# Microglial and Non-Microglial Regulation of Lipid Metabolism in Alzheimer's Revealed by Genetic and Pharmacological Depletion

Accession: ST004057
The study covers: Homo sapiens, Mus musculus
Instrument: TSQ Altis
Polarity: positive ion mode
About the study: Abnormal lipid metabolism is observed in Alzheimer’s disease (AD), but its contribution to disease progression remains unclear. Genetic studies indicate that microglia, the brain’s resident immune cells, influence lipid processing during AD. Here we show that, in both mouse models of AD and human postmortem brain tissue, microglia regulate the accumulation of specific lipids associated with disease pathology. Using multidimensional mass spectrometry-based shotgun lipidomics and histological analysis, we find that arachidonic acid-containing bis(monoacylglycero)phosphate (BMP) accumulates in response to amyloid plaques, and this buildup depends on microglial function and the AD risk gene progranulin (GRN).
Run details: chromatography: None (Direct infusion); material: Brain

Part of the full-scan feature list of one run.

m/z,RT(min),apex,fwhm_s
578.9,0.26,3.5e5,8
998.2,0.26,3.1e5,7
614.6,0.26,3.1e5,15
851.5,0.26,3.0e5,9
673.9,0.26,2.9e5,10
696.4,0.27,1.6e6,2
698.5,0.27,8.3e5,3
583.2,0.27,4.9e5,5
887.6,0.27,4.9e5,9
786.8,0.27,4.7e5,7
872.3,0.27,3.7e5,11
888.3,0.27,3.7e5,8
699.3,0.27,3.5e5,19
662.5,0.27,3.2e5,7
677.8,0.27,3.1e5,7
878.9,0.27,3.0e5,3
578.0,0.27,3.0e5,7
595.2,0.28,1.2e6,15
852.0,0.28,4.4e5,9
641.1,0.28,4.4e5,10
598.9,0.28,4.3e5,5
832.6,0.28,4.3e5,12
856.1,0.28,4.2e5,7
710.6,0.28,4.1e5,5
801.7,0.28,3.8e5,11
981.5,0.28,3.5e5,9
673.3,0.28,3.5e5,17
735.2,0.28,3.4e5,4
555.6,0.28,3.4e5,5
968.0,0.28,3.3e5,4
667.3,0.28,3.1e5,6
873.7,0.28,3.0e5,7
960.0,0.28,2.9e5,3
634.8,0.28,6.5e5,7
733.6,0.28,3.8e5,13
590.4,0.28,3.7e5,7
524.5,0.28,3.7e5,5
727.2,0.28,3.3e5,7
860.3,0.28,3.3e5,9
957.8,0.28,3.1e5,6
893.6,0.28,2.9e5,8
933.1,0.28,2.9e5,14
754.5,0.29,8.1e5,20
883.4,0.29,6.3e5,8
884.8,0.29,4.5e5,14
510.5,0.29,4.4e5,5
891.2,0.29,4.0e5,5
882.4,0.29,3.9e5,7
944.9,0.29,3.4e5,6
958.4,0.29,3.2e5,10
905.5,0.29,3.2e5,4
551.5,0.29,3.1e5,7
773.2,0.29,3.1e5,6
987.5,0.29,3.0e5,6
703.5,0.29,3.0e5,7
889.5,0.29,2.9e5,11
713.4,0.30,7.8e5,3
756.5,0.30,5.5e5,14
811.6,0.30,4.4e5,19
661.4,0.30,4.0e5,3
625.5,0.30,3.8e5,7
632.8,0.30,3.7e5,7
952.3,0.30,3.7e5,8
744.2,0.30,3.7e5,6
545.0,0.30,3.3e5,7
720.7,0.30,3.2e5,18
709.5,0.30,3.1e5,8
591.2,0.30,3.1e5,7
984.5,0.30,3.0e5,10
887.1,0.30,3.0e5,4
553.1,0.31,1.1e6,2
772.4,0.31,1.0e6,2
771.5,0.31,8.7e5,5
781.6,0.31,6.0e5,6
556.0,0.31,4.7e5,7
819.0,0.31,4.5e5,3
536.7,0.31,3.9e5,6
594.4,0.31,3.6e5,8
658.6,0.31,3.5e5,4
897.4,0.31,3.5e5,4
855.0,0.31,3.5e5,4
618.7,0.31,3.4e5,7
598.4,0.31,3.3e5,6
882.8,0.31,3.3e5,3
645.7,0.31,3.2e5,6
853.8,0.31,3.2e5,7
576.6,0.31,3.1e5,5
954.8,0.31,3.1e5,16
687.5,0.31,3.1e5,12
627.4,0.31,3.0e5,3
937.8,0.31,3.0e5,2
588.4,0.31,2.9e5,6
552.5,0.31,2.9e5,8
606.3,0.32,6.6e5,6
732.5,0.32,5.7e5,7
804.7,0.32,4.3e5,6
921.5,0.32,4.2e5,15
752.5,0.32,4.1e5,10
759.8,0.32,4.0e5,3
824.5,0.32,3.9e5,14
961.6,0.32,3.8e5,4
702.9,0.32,3.6e5,3
919.3,0.32,3.6e5,5
901.4,0.32,3.6e5,8
822.2,0.32,3.5e5,12
568.4,0.32,3.0e5,4
862.1,0.32,2.9e5,4
642.8,0.32,2.9e5,6
658.1,0.32,2.9e5,7
719.3,0.33,4.7e5,4
721.7,0.33,4.2e5,14
720.2,0.33,3.9e5,2
635.9,0.33,3.4e5,3
760.5,0.34,3.1e6,3
810.5,0.34,6.1e5,14
734.5,0.35,1.8e6,5
674.4,0.37,1.3e6,3
601.3,0.39,3.9e5,26
615.6,0.40,3.3e5,5
774.8,0.46,3.3e5,3
820.5,0.48,4.0e5,5
512.4,0.48,3.8e5,5
819.8,0.48,3.0e5,3
544.6,0.49,3.1e5,6
543.4,0.49,2.9e5,4
585.8,0.51,3.9e5,3
585.2,0.51,3.0e5,3
556.8,0.53,4.8e5,3
554.3,0.57,3.0e5,2
806.2,0.57,2.9e5,4
759.4,0.59,3.4e5,12
506.6,0.61,3.9e5,4
505.7,0.61,3.7e5,3
507.9,0.61,2.9e5,4
711.5,0.62,3.3e5,5
673.8,0.63,3.9e5,2
672.8,0.63,3.6e5,4
721.4,0.64,4.6e5,3
720.5,0.64,4.5e5,2
683.5,0.64,4.3e5,3
527.0,0.65,3.7e5,3
526.3,0.65,3.6e5,5
743.2,0.66,4.7e5,3
890.4,0.67,3.5e5,3
889.6,0.67,3.1e5,3
600.9,0.67,2.9e5,6
529.3,0.68,4.0e5,9
840.1,0.68,3.0e5,3
713.4,0.69,3.1e5,14
561.0,0.69,3.8e5,2
560.5,0.69,3.2e5,6
934.3,0.70,3.3e5,3
772.5,0.73,5.0e5,4
710.5,0.74,4.5e5,3
505.2,0.74,3.4e5,14
512.2,0.74,2.9e5,17
779.3,0.75,5.9e5,2
760.2,0.76,4.8e5,4
762.7,0.76,3.1e5,8
751.3,0.77,3.6e5,3
629.2,0.79,3.2e5,3
630.7,0.79,3.1e5,3
534.8,0.80,3.5e5,4
671.5,0.80,3.1e5,3
672.4,0.80,3.0e5,7
520.2,0.81,4.2e5,2
845.6,0.82,3.6e5,4
844.8,0.82,3.5e5,4
517.2,0.82,3.2e5,5
585.4,0.83,3.2e5,4
820.4,0.84,5.4e5,3
617.6,0.84,4.3e5,4
616.8,0.84,3.7e5,3
618.6,0.84,3.7e5,5
869.1,0.84,3.0e5,3
612.9,0.85,6.2e5,4
810.2,0.85,4.1e5,7
501.2,0.86,5.5e5,2
500.3,0.86,4.3e5,2
688.9,0.86,3.7e5,4
502.2,0.86,3.5e5,2
556.7,0.87,5.2e5,3
649.0,0.87,2.9e5,5
595.2,0.88,4.5e5,8
593.2,0.88,3.3e5,9
568.5,0.90,5.9e5,2
569.4,0.90,3.6e5,3
570.2,0.90,3.3e5,3
891.5,0.90,3.3e5,2
642.2,0.90,5.5e5,3
575.3,0.91,6.4e5,2
576.9,0.91,6.1e5,2
576.2,0.91,4.4e5,2
865.5,0.91,4.3e5,3
577.7,0.91,4.0e5,2
803.5,0.92,5.1e5,3
784.5,0.94,6.2e5,3
600.4,0.95,5.7e5,4
601.4,0.95,5.4e5,3
599.5,0.95,3.1e5,3
526.1,0.95,3.9e5,2
990.6,0.95,3.2e5,2
672.4,0.96,3.3e5,3
804.8,0.96,3.1e5,4
674.4,0.97,4.3e5,6
672.9,0.97,4.2e5,3
614.7,1.00,3.1e5,2
723.7,5.02,5.7e5,245
708.2,5.02,3.3e5,243
780.4,5.03,6.9e5,251
724.2,5.03,5.6e5,248
654.2,5.03,4.6e5,244
649.2,5.03,3.6e5,247
756.9,5.03,3.5e5,253
726.2,5.03,3.1e5,249
616.9,5.03,3.0e5,248
667.8,5.03,3.0e5,261
952.5,5.03,2.9e5,258
715.9,5.03,2.9e5,248
777.5,5.04,5.1e5,39
745.8,5.04,3.8e5,271
731.5,5.04,3.8e5,265
888.6,5.04,3.6e5,246
704.6,5.04,3.6e5,244
709.5,5.04,3.4e5,277
736.0,5.04,3.3e5,244
988.8,5.04,3.3e5,248
618.6,5.04,3.2e5,255
922.5,5.04,3.1e5,248
847.6,5.04,3.0e5,243
602.7,5.04,3.0e5,245
657.1,5.04,3.0e5,255
873.5,5.04,2.9e5,243
802.9,5.06,4.3e5,252
830.8,5.06,3.7e5,6
821.9,5.06,3.6e5,248
698.3,5.06,3.4e5,253
868.6,5.06,3.3e5,260
684.6,5.06,3.3e5,244
891.6,5.06,3.2e5,8
713.3,5.06,3.2e5,255
613.5,5.06,3.2e5,257
967.5,5.06,3.2e5,260
615.3,5.06,3.2e5,4
632.9,5.06,3.0e5,248
723.4,5.07,1.4e6,10
808.6,5.07,6.3e5,258
931.8,5.07,5.6e5,260
810.7,5.07,4.5e5,10
757.5,5.07,3.9e5,263
716.6,5.07,3.4e5,14
778.8,5.07,3.3e5,12
642.2,5.07,2.9e5,249
631.6,5.08,4.2e5,6
747.8,5.08,4.0e5,6
820.4,5.08,3.6e5,246
944.2,5.08,2.9e5,11
921.3,5.10,3.9e5,250
635.0,5.10,3.4e5,249
612.1,5.10,3.3e5,8
655.5,5.10,2.9e5,6
621.3,5.11,4.4e5,272
619.4,5.11,4.1e5,16
824.5,5.11,3.8e5,250
809.8,5.11,3.7e5,247
701.3,5.11,3.6e5,12
878.4,5.11,3.3e5,18
649.0,5.11,3.1e5,13
708.6,5.11,3.1e5,248
897.3,5.11,2.9e5,262
633.2,5.12,4.8e5,6
689.3,5.12,4.7e5,258
749.0,5.12,3.8e5,251
745.4,5.12,3.7e5,22
687.2,5.12,3.4e5,281
874.6,5.12,3.0e5,255
825.5,5.14,3.5e5,263
910.3,5.14,3.2e5,256
867.7,5.14,3.1e5,258
630.5,5.15,5.2e5,6
655.2,5.15,4.7e5,254
785.2,5.15,4.3e5,8
835.5,5.15,3.9e5,308
603.3,5.15,3.8e5,251
715.4,5.15,3.8e5,253
716.2,5.15,3.3e5,12
888.3,5.15,3.2e5,6
717.4,5.15,3.2e5,22
627.2,5.15,3.1e5,269
604.5,5.15,3.0e5,6
675.3,5.16,5.6e5,14
616.3,5.16,3.4e5,23
731.0,5.16,3.4e5,14
707.4,5.16,3.2e5,263
618.1,5.16,3.1e5,17
612.7,5.16,3.0e5,4
688.2,5.16,2.9e5,266
635.4,5.18,4.6e5,8
763.1,5.18,3.9e5,254
895.5,5.18,3.6e5,15
663.0,5.18,3.4e5,263
691.0,5.18,3.4e5,254
822.3,5.18,3.1e5,5
872.6,5.18,2.9e5,18
746.4,5.19,4.7e5,254
759.4,5.19,4.5e5,253
824.7,5.19,4.1e5,14
961.7,5.19,4.1e5,23
733.4,5.19,3.7e5,255
852.5,5.19,3.6e5,15
710.0,5.19,3.4e5,257
915.1,5.19,3.2e5,14
671.6,5.19,3.1e5,9
611.2,5.20,5.5e5,9
758.2,5.20,4.6e5,7
779.7,5.20,4.5e5,10
973.7,5.20,4.1e5,18
778.1,5.20,3.4e5,7
880.0,5.20,3.4e5,10
619.0,5.20,3.4e5,20
714.2,5.20,3.1e5,13
602.7,5.20,2.9e5,8
754.7,5.22,5.2e5,10
901.3,5.22,3.0e5,7
869.2,5.22,3.0e5,31
677.8,5.22,3.0e5,24
803.4,5.23,4.7e5,256
632.3,5.23,4.0e5,256
730.3,5.23,3.8e5,17
663.5,5.23,3.6e5,14
843.7,5.23,3.0e5,22
886.0,5.23,3.0e5,9
630.2,5.23,3.0e5,271
927.8,5.24,4.5e5,28
864.5,5.24,3.8e5,31
746.2,5.24,3.6e5,15
845.5,5.24,3.3e5,264
903.2,5.24,3.1e5,11
899.5,5.24,3.1e5,271
829.4,5.24,3.0e5,45
603.2,5.26,5.5e5,9
826.6,5.26,4.0e5,278
831.5,5.26,3.5e5,281
773.7,5.26,3.3e5,6
909.3,5.26,3.2e5,21
886.5,5.26,3.2e5,26
661.6,5.26,3.1e5,264
885.5,5.26,3.1e5,285
640.1,5.26,3.1e5,22
744.2,5.26,3.0e5,10
869.6,5.27,4.5e5,10
819.6,5.27,4.0e5,282
751.2,5.27,3.5e5,10
874.4,5.27,3.4e5,7
987.8,5.27,3.0e5,19
834.5,5.28,7.9e5,23
950.9,5.28,3.5e5,10
632.8,5.28,3.3e5,9
657.4,5.28,3.2e5,40
645.3,5.30,5.5e5,13
601.7,5.30,3.8e5,18
750.5,5.30,3.7e5,269
731.9,5.30,3.4e5,10
883.3,5.30,3.1e5,293
992.6,5.31,3.3e5,266
846.5,5.31,3.3e5,264
704.6,5.31,3.2e5,7
708.4,5.32,3.3e5,16
928.6,5.32,2.9e5,265
666.0,5.34,5.3e5,6
808.3,5.34,4.5e5,9
665.1,5.34,4.2e5,24
911.1,5.34,3.1e5,15
703.6,5.34,3.1e5,34
912.2,5.34,3.1e5,18
658.2,5.34,3.1e5,15
708.8,5.34,2.9e5,22
900.5,5.34,2.9e5,22
614.3,5.35,3.8e5,51
856.5,5.35,3.7e5,28
749.1,5.35,3.1e5,6
704.2,5.35,3.0e5,26
861.4,5.35,2.9e5,26
714.6,5.36,4.2e5,9
699.0,5.36,3.9e5,6
860.4,5.36,3.3e5,274
609.6,5.36,2.9e5,11
833.6,5.38,5.5e5,15
895.4,5.38,3.4e5,36
667.0,5.38,3.0e5,4
835.9,5.38,3.0e5,14
781.5,5.39,5.7e5,278
721.2,5.39,4.0e5,22
706.4,5.39,3.3e5,22
838.2,5.39,3.3e5,9
858.4,5.39,3.3e5,55
728.5,5.39,3.2e5,29
872.2,5.39,3.2e5,14
733.7,5.39,3.1e5,11
943.5,5.39,3.0e5,6
